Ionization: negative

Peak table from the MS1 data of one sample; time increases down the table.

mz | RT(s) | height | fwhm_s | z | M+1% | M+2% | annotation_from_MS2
930.723 | 837 | 6.0e5 | 12 | 1 | 77 | - | PC 42:1, C50H98NO8P [M+CH3COO]-
838.717 | 837 | 6.0e5 | 14 | - | - | - |
839.723 | 837 | 5.6e5 | 10 | - | - | - |
798.649 | 837 | 5.1e5 | 17 | - | - | - |
649.637 | 837 | 5.0e5 | 10 | 1 | 59 | 23 |
708.655 | 837 | 4.8e5 | 10 | 1 | 57 | - |
772.626 | 837 | 2.5e5 | 10 | 1 | 56 | 33 |
857.689 | 837 | 2.4e5 | 14 | - | - | - |
855.765 | 837 | 2.2e5 | 10 | 1 | 42 | - |
856.720 | 839 | 1.1e6 | 14 | 1 | 51 | 16 |
799.660 | 839 | 6.4e5 | 12 | 1 | 54 | 17 |
828.655 | 839 | 5.1e5 | 9 | 1 | 64 | - | C47H92NO8P [M-H]-
339.328 | 839 | 3.0e5 | 10 | 1 | 26 | - |
1054.813 | 840 | 8.0e5 | 12 | 1 | 85 | 58 |
1126.861 | 840 | 5.9e5 | 12 | 1 | 88 | - |
859.693 | 840 | 4.3e5 | 10 | 1 | 58 | 19 |
1116.840 | 840 | 3.2e5 | 12 | 1 | 70 | 47 |
1142.856 | 840 | 2.4e5 | 10 | 1 | 72 | - |
901.710 | 842 | 3.8e5 | 12 | 1 | 59 | 35 |
868.726 | 842 | 2.5e5 | 10 | 1 | 54 | - |
786.635 | 844 | 8.7e5 | 12 | 1 | 70 | - |
812.661 | 844 | 7.6e5 | 12 | - | - | - | C47H92NO7P [M-H]-
813.661 | 844 | 6.4e5 | 12 | 1 | 74 | 27 |
841.685 | 844 | 3.1e5 | 9 | - | - | - |
367.359 | 844 | 2.9e5 | 19 | 1 | 27 | - |
1059.781 | 844 | 2.3e5 | 10 | 1 | 70 | - |
662.649 | 844 | 2.2e5 | 9 | 1 | 46 | - |
966.795 | 847 | 4.8e5 | 10 | 1 | 72 | 27 |
882.745 | 847 | 4.2e5 | 9 | 1 | 64 | 27 |
932.737 | 847 | 3.9e5 | 9 | 1 | 61 | 20 |
694.675 | 847 | 2.5e5 | 9 | 1 | 49 | 13 |
1128.874 | 849 | 6.0e5 | 17 | 1 | 89 | 61 |
1144.871 | 849 | 5.6e5 | 12 | 1 | 85 | 46 |
1154.892 | 849 | 5.0e5 | 10 | 1 | 85 | - |
958.754 | 849 | 3.9e5 | 9 | 1 | 63 | 21 | C54H105NO10P-
980.819 | 851 | 4.1e5 | 10 | 1 | 69 | 25 |
1170.887 | 851 | 2.7e5 | 10 | 1 | 75 | - |
1082.844 | 852 | 5.8e5 | 12 | 1 | 85 | 38 |
786.614 | 852 | 2.7e5 | 22 | - | - | - |
1061.798 | 852 | 2.5e5 | 12 | 1 | 63 | - |
1087.813 | 854 | 2.2e5 | 8 | - | - | - |
994.827 | 859 | 4.7e5 | 10 | 1 | 76 | 29 |
1156.906 | 859 | 4.0e5 | 12 | 1 | 79 | 47 |
1172.902 | 861 | 3.5e5 | 10 | 1 | 72 | 34 |
761.498 | 862 | 3.2e5 | 10 | 2 | 91 | - |
1089.831 | 864 | 2.8e5 | 10 | 1 | 56 | 25 |
1008.850 | 866 | 4.6e5 | 10 | 1 | 76 | 29 |
1110.875 | 866 | 4.5e5 | 12 | 1 | 79 | 33 |
749.497 | 866 | 3.2e5 | 12 | 2 | 93 | - |
1034.866 | 867 | 3.1e5 | 10 | 1 | 70 | - |
737.497 | 867 | 2.6e5 | 13 | 2 | 87 | - |
1064.832 | 871 | 2.2e5 | 8 | 1 | 70 | 26 |
1022.859 | 872 | 3.2e5 | 10 | 1 | 70 | 29 |
750.504 | 872 | 3.2e5 | 15 | 2 | 90 | - |
738.505 | 877 | 3.3e5 | 13 | 2 | 88 | - |
726.505 | 879 | 2.5e5 | 10 | 2 | 80 | - |
1099.878 | 880 | 4.2e5 | 10 | 1 | 74 | - |
1138.906 | 880 | 3.4e5 | 10 | 1 | 74 | - |
1036.887 | 882 | 1.1e6 | 10 | 1 | 82 | 53 |
1062.900 | 882 | 9.5e5 | 13 | 1 | 77 | - |
1125.894 | 882 | 3.5e5 | 12 | 1 | 74 | - |
1088.913 | 884 | 2.7e5 | 10 | 1 | 72 | - |
1046.903 | 885 | 5.4e5 | 17 | 1 | 85 | - |
1020.886 | 885 | 2.5e5 | 13 | 1 | 69 | - |
1039.898 | 889 | 4.0e5 | 17 | 1 | 37 | 10 |
1050.898 | 890 | 5.9e5 | 12 | 1 | 84 | 40 |
727.514 | 890 | 3.1e5 | 12 | 2 | 87 | - |
1076.913 | 892 | 4.8e5 | 12 | 1 | 81 | - |
1055.840 | 894 | 2.5e5 | 8 | 1 | 70 | 27 |
1064.909 | 895 | 7.4e5 | 20 | - | - | - |
1064.927 | 899 | 1.3e6 | 8 | - | - | - |
1066.923 | 899 | 7.5e5 | 21 | - | - | - |
1065.001 | 899 | 3.3e5 | 8 | 1 | 34 | 15 |
1124.934 | 899 | 2.5e5 | 10 | 1 | 76 | 49 |
1090.932 | 900 | 1.0e6 | 15 | 1 | 86 | - |
1127.910 | 900 | 6.1e5 | 13 | 1 | 88 | 45 |
798.651 | 900 | 5.6e5 | 10 | 1 | 71 | - | C46H89NO9 [M-H]-
1065.120 | 900 | 3.3e5 | 10 | 1 | 80 | 9 |
1153.926 | 902 | 4.5e5 | 13 | 1 | 80 | - |
1065.917 | 904 | 8.7e5 | 21 | - | - | - |
812.666 | 904 | 2.8e5 | 12 | - | - | - |
1048.918 | 905 | 5.5e5 | 16 | 1 | 85 | - |
1074.934 | 905 | 5.1e5 | 20 | 1 | 83 | - |
826.682 | 907 | 6.9e5 | 21 | 1 | 82 | 41 | C48H93NO9 [M-H]-
1064.910 | 907 | 6.3e5 | 8 | - | - | - |
889.678 | 907 | 3.7e5 | 8 | 1 | 60 | 20 |
1067.928 | 909 | 4.8e5 | 20 | 1 | 44 | 12 |
1078.929 | 910 | 5.9e5 | 13 | 1 | 86 | 44 |
1104.943 | 910 | 2.3e5 | 12 | 1 | 72 | - |
1141.926 | 910 | 2.3e5 | 12 | 1 | 75 | 33 |
283.265 | 912 | 2.4e5 | 15 | 1 | 20 | - |
1050.926 | 914 | 2.8e5 | 20 | 1 | 58 | 23 |
1092.949 | 920 | 1.0e6 | 15 | 1 | 84 | 54 |
1155.941 | 920 | 5.6e5 | 13 | 1 | 87 | 44 |
1118.960 | 922 | 4.9e5 | 13 | 1 | 86 | - |
1076.949 | 927 | 4.7e5 | 13 | 1 | 81 | 40 |
1139.945 | 927 | 2.2e5 | 11 | 1 | 76 | 39 |
1146.991 | 943 | 2.6e5 | 11 | 1 | 78 | 32 |
1120.975 | 945 | 3.8e5 | 11 | 1 | 82 | 33 |
1149.006 | 971 | 2.7e5 | 12 | 1 | 78 | 33 |
